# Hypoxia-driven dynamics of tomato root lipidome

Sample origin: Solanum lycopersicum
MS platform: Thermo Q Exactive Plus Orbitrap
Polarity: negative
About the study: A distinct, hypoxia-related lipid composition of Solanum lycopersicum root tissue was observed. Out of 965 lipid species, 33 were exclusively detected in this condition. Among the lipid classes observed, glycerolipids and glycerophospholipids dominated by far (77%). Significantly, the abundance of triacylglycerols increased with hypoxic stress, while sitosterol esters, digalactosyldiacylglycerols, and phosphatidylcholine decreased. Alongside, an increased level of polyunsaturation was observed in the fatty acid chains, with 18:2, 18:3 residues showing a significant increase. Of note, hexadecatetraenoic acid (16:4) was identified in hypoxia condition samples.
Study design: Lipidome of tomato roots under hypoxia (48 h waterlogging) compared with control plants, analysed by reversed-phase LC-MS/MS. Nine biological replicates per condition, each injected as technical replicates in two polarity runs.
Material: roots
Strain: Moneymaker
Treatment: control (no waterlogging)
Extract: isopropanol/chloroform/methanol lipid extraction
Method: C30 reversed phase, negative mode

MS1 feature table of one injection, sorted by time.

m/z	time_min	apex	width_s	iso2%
271.0644	1.54	1.5e5	19	-
397.2265	1.54	1.3e5	7	-
383.2229	1.54	6.2e4	11	-
115.9591	1.56	1.0e5	18	-
148.9378	1.56	8.5e4	21	-
215.8454	1.56	8.5e4	63	-
415.3177	1.56	7.6e4	26	-
293.2119	1.59	2.3e5	8	-
293.1931	1.59	2.2e5	7	-
293.3431	1.59	1.7e5	8	-
293.0214	1.59	1.2e5	8	-
171.1016	1.59	1.1e5	11	-
391.1466	1.59	8.2e4	7	-
407.1718	1.59	5.4e4	7	-
423.2754	1.59	5.4e4	8	-
100.9245	1.61	4.6e5	9	-
587.3656	1.61	4.5e5	6	-
393.1045	1.61	3.9e5	7	-
562.3148	1.61	3.1e5	34	-
221.1542	1.61	2.9e5	22	-
316.0619	1.61	2.4e5	17	-
441.1098	1.61	1.4e5	7	-
442.1076	1.61	1.3e5	8	-
295.2276	1.61	1.3e5	8	-
438.1018	1.61	1.3e5	7	-
249.1494	1.61	9.8e4	7	-
277.1445	1.61	8.7e4	23	-
267.1601	1.61	7.7e4	23	-
361.1665	1.61	7.5e4	7	-
428.0731	1.61	6.5e4	7	-
552.0791	1.61	5.8e4	8	-
292.1636	1.64	6.1e4	23	-
144.8670	1.66	6.8e4	11	-
131.9143	1.70	4.7e5	36	-
114.9327	1.70	4.5e5	69	-
101.9322	1.70	4.5e5	34	-
474.2625	1.70	4.4e5	25	-
144.9282	1.70	1.3e5	281	-
292.2036	1.70	1.2e5	16	-
144.9165	1.70	1.2e5	19	-
